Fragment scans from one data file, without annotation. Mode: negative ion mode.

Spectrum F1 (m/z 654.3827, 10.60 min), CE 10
[654.381, 100]

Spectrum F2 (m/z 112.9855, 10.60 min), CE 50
[68.996, 100]

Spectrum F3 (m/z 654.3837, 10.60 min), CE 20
[654.383, 100]
[304.914, 3]

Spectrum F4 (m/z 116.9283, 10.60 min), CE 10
[116.928, 100]
[71.050, 1]
[99.925, 1]

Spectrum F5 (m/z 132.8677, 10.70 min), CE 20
[132.867, 100]
[59.013, 3]
[86.069, 3]
[87.045, 1]
[71.013, 1]

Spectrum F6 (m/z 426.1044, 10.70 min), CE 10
[426.104, 100]
[357.913, 4]
[338.855, 3]
[358.942, 2]
[357.875, 2]
[112.984, 2]
[358.859, 2]
[380.881, 1]
[359.043, 1]
[357.954, 1]

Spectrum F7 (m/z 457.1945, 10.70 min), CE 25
[128.035, 100]
[241.119, 75]
[185.056, 19]
[457.193, 18]
[355.161, 11]
[197.057, 11]
[152.995, 10]
[277.144, 10]
[242.123, 7]
[427.182, 6]
[439.183, 6]
[165.018, 6]
[174.956, 5]
[127.051, 4]

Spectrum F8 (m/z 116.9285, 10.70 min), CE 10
[116.928, 100]
[71.050, 4]
[74.024, 1]
[99.925, 1]

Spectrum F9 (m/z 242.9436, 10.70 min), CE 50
[118.966, 100]
[146.961, 54]
[83.931, 4]
[90.971, 4]

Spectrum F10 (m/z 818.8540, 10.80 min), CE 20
[818.852, 100]
[796.839, 27]
[797.340, 20]
[809.847, 13]
[810.349, 11]
[797.842, 7]
[128.036, 5]
[787.835, 5]
[185.057, 5]
[810.851, 4]
[774.827, 3]
[275.088, 3]
[788.334, 3]
[775.327, 1]

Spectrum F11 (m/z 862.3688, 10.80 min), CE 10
[862.367, 100]
[862.869, 87]

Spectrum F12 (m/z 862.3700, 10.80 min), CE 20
[862.369, 100]
[840.355, 23]
[840.857, 19]
[853.364, 11]
[853.865, 10]
[841.358, 8]
[831.349, 4]
[818.343, 3]
[831.852, 3]
[128.036, 3]
[818.844, 3]
[745.325, 2]
[854.364, 2]
[185.058, 1]

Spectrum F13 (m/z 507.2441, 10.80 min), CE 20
[507.243, 100]
[393.060, 1]

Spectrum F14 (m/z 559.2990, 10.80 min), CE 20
[559.298, 100]
[485.262, 3]
[523.209, 1]

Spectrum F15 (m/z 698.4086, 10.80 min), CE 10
[698.407, 100]

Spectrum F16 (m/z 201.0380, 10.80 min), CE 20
[89.024, 100]
[172.886, 4]
[201.038, 3]
[90.028, 2]

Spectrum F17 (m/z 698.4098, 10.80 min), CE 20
[698.409, 100]

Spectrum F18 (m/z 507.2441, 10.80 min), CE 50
[235.070, 100]
[209.091, 24]
[362.170, 24]
[187.109, 19]
[83.051, 14]
[379.197, 12]
[507.243, 12]
[297.146, 11]
[169.099, 8]
[236.074, 7]
[340.188, 6]
[213.089, 5]
[357.214, 4]
[318.144, 4]

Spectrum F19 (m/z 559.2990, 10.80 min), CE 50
[357.215, 100]
[187.109, 96]
[83.051, 61]
[297.146, 41]
[339.204, 35]
[485.262, 34]
[169.099, 23]
[213.089, 19]
[358.218, 14]
[143.120, 11]
[255.146, 7]
[151.088, 7]
[486.265, 6]
[467.250, 6]

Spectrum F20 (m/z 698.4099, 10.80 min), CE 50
[187.110, 100]
[83.051, 80]
[357.215, 53]
[169.099, 27]
[297.146, 21]
[143.120, 20]
[339.204, 19]
[229.168, 16]
[213.089, 13]
[170.083, 9]
[151.089, 9]
[81.035, 9]
[230.152, 8]
[126.057, 7]

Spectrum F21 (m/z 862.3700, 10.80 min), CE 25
[840.355, 100]
[128.036, 99]
[840.857, 89]
[862.369, 83]
[185.058, 83]
[831.350, 38]
[841.359, 35]
[818.342, 35]
[818.844, 28]
[831.852, 26]
[215.069, 22]
[853.862, 22]
[853.365, 21]
[809.336, 19]

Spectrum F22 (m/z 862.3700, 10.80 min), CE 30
[128.036, 100]
[185.058, 84]
[215.068, 16]
[256.095, 9]
[199.074, 8]
[195.078, 7]
[818.845, 6]
[487.232, 6]
[362.121, 6]
[818.343, 5]
[679.287, 5]
[141.068, 5]
[796.328, 5]
[538.227, 5]

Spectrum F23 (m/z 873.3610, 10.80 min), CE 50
[128.036, 100]
[185.058, 37]
[463.193, 31]
[141.068, 27]
[127.052, 23]
[184.074, 19]
[207.040, 13]
[278.077, 9]
[441.211, 9]
[167.047, 9]
[317.124, 8]
[224.068, 6]
[331.142, 6]
[166.063, 6]

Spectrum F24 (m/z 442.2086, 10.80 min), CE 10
[442.208, 100]
[306.920, 3]
[238.931, 2]
[373.898, 2]
[305.917, 2]
[231.967, 1]
[304.913, 1]
[375.022, 1]
[374.905, 1]
[112.985, 1]
[307.034, 1]
[374.959, 1]

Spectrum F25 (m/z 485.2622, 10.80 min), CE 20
[485.261, 100]
[412.864, 2]
[357.214, 1]
[197.043, 1]
[281.101, 1]

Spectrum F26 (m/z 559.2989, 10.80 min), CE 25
[559.298, 100]
[485.262, 16]
[467.251, 6]
[486.265, 3]
[523.208, 2]
[297.146, 2]
[357.214, 2]
[468.254, 1]
[187.109, 1]

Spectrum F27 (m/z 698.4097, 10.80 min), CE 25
[698.409, 100]
[357.215, 4]
[297.146, 4]
[467.251, 2]
[527.320, 1]
[187.109, 1]
[510.293, 1]

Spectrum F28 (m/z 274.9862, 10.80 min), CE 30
[187.006, 100]
[102.949, 18]
[129.056, 17]
[185.885, 12]
[100.933, 12]
[128.928, 10]
[188.009, 7]
[159.011, 7]
[184.990, 5]
[101.941, 4]
[143.016, 4]
[177.022, 4]

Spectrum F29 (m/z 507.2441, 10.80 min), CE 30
[507.243, 100]
[235.070, 6]
[405.176, 4]
[297.146, 3]
[319.128, 2]
[379.197, 1]
[362.170, 1]
[406.179, 1]

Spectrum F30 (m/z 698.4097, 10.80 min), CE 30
[698.409, 100]
[357.215, 20]
[297.146, 18]
[467.251, 8]
[187.110, 7]
[527.320, 6]
[339.204, 5]
[510.293, 4]
[358.218, 2]
[298.150, 2]
[83.051, 2]
[528.324, 1]
[637.357, 1]
[468.255, 1]

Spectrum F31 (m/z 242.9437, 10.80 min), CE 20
[174.956, 100]
[146.961, 39]
[175.960, 4]

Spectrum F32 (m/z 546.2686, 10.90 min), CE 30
[502.278, 100]
[164.072, 51]
[198.136, 25]
[503.281, 23]
[485.251, 22]
[460.256, 12]
[320.161, 12]
[416.266, 9]
[458.289, 8]
[263.140, 7]
[486.253, 5]
[415.198, 5]
[242.125, 4]
[276.171, 4]

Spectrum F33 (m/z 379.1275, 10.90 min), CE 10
[311.140, 100]
[379.127, 89]
[312.143, 15]

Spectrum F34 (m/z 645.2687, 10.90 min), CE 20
[311.140, 100]
[645.268, 15]
[312.143, 12]

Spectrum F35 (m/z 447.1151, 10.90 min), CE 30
[311.140, 100]
[312.143, 17]
[316.095, 6]
[333.122, 6]
[373.115, 4]
[112.986, 4]
[175.088, 3]
[174.956, 3]
[132.902, 2]
[163.087, 2]

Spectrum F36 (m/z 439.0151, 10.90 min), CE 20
[303.040, 100]
[218.982, 39]
[259.014, 25]
[320.945, 14]
[302.934, 14]
[235.926, 13]
[371.027, 10]
[304.043, 9]
[145.931, 7]
[370.922, 6]
[174.956, 5]
[172.977, 4]
[188.949, 4]
[286.969, 4]

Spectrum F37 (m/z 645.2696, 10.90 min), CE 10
[645.268, 100]
[311.140, 6]
[509.085, 1]

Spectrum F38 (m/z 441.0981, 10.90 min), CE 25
[395.092, 100]
[378.066, 73]
[311.140, 25]
[396.096, 20]
[379.069, 13]
[303.029, 6]
[312.143, 5]
[173.972, 3]
[278.905, 2]
[175.087, 2]

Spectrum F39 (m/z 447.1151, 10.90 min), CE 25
[311.140, 100]
[312.143, 17]
[353.128, 9]
[333.122, 8]
[379.128, 6]
[112.986, 3]
[373.115, 3]
[316.095, 3]
[132.902, 2]

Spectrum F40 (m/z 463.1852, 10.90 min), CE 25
[311.140, 100]
[312.143, 15]
[129.056, 14]
[316.095, 6]
[463.184, 5]
[175.088, 3]

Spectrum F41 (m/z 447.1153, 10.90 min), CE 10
[379.127, 100]
[447.115, 33]
[380.131, 17]
[311.140, 10]
[353.128, 10]
[401.109, 4]
[356.906, 4]
[333.122, 3]
[401.034, 2]

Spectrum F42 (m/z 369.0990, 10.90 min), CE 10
[369.098, 100]
[311.140, 13]
[312.143, 2]
[279.970, 1]

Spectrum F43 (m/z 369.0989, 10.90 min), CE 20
[311.140, 100]
[369.098, 18]
[312.143, 15]

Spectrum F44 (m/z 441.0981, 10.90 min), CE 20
[395.092, 100]
[396.095, 20]
[378.066, 17]
[311.140, 14]
[441.097, 11]
[379.069, 3]
[312.143, 2]

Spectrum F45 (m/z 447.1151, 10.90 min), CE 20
[311.140, 100]
[379.127, 38]
[353.128, 20]
[312.143, 17]
[380.130, 7]
[333.122, 7]
[112.985, 5]
[354.131, 4]
[88.988, 2]

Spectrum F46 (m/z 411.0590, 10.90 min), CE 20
[343.071, 100]
[259.014, 45]
[255.091, 16]
[344.074, 10]
[146.961, 8]
[274.986, 6]
[231.967, 5]
[289.097, 4]
[129.056, 4]
[271.086, 4]
[187.006, 3]
[260.017, 3]
[190.928, 3]
[146.938, 3]

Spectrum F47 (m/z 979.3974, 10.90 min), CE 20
[311.140, 100]
[645.268, 66]
[646.272, 15]
[312.144, 9]

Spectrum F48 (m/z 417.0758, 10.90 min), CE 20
[281.100, 100]
[197.043, 63]
[129.056, 59]
[320.945, 17]
[302.935, 15]
[348.940, 12]
[282.104, 10]
[112.985, 6]
[169.048, 6]
[198.046, 4]
[130.059, 3]
[265.030, 3]
[203.014, 3]
[281.854, 3]

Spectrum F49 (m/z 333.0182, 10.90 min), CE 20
[129.056, 100]
[197.043, 96]
[112.985, 22]
[288.910, 13]
[220.905, 12]
[245.063, 9]
[279.068, 7]
[198.046, 5]
[130.059, 5]
[203.014, 5]
[264.011, 3]
[265.030, 3]
[196.956, 2]
[286.955, 2]

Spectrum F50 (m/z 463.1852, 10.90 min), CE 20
[311.140, 100]
[463.184, 30]
[312.143, 15]
[129.056, 12]
[316.096, 5]
[333.122, 3]
[395.092, 2]

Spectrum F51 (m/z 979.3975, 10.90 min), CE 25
[311.140, 100]
[645.268, 12]
[312.143, 9]
[646.273, 3]

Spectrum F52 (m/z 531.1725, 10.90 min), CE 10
[463.184, 100]
[464.188, 20]
[531.172, 20]
[379.127, 10]
[401.036, 5]
[197.043, 3]
[463.079, 3]
[311.141, 2]

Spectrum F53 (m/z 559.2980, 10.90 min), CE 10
[559.297, 100]
[178.234, 1]

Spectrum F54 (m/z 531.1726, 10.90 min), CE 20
[463.184, 100]
[311.140, 49]
[464.188, 21]
[379.127, 10]
[197.043, 7]
[129.056, 7]
[312.143, 6]
[463.079, 5]
[401.035, 5]
[327.001, 3]

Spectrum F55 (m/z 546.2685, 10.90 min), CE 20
[502.278, 100]
[546.268, 54]
[503.281, 21]
[528.258, 4]
[485.252, 4]
[164.072, 3]
[460.256, 3]

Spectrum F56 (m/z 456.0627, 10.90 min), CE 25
[142.931, 100]
[246.994, 61]
[319.002, 37]
[366.067, 37]
[367.070, 17]
[98.941, 15]
[385.070, 14]
[291.007, 14]
[383.069, 13]
[275.012, 10]
[428.066, 9]
[152.996, 9]
[410.056, 8]
[171.102, 7]

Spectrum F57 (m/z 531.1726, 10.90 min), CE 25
[311.140, 100]
[463.185, 51]
[129.056, 18]
[312.143, 14]
[464.189, 11]
[395.092, 9]
[197.044, 6]
[401.036, 6]
[316.096, 4]
[333.122, 3]
[379.127, 3]
[463.081, 2]

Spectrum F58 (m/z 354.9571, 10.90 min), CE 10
[218.982, 100]
[286.969, 99]
[174.955, 10]
[242.943, 7]
[287.973, 5]
[219.985, 4]
[287.871, 4]
[239.902, 3]
[225.897, 2]
[354.957, 2]

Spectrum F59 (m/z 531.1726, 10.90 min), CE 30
[311.140, 100]
[129.056, 17]
[312.144, 16]
[463.185, 9]
[395.092, 6]
[316.096, 5]
[401.035, 5]
[197.043, 2]

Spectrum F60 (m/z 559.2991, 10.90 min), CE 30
[559.298, 100]
[485.262, 71]
[467.251, 19]
[486.265, 13]
[357.213, 11]
[297.147, 10]
[339.204, 6]
[187.109, 5]
[284.923, 2]

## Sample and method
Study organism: Homo sapiens
Data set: Recurrent unidentified spectra of human plasma (consensus spectra)
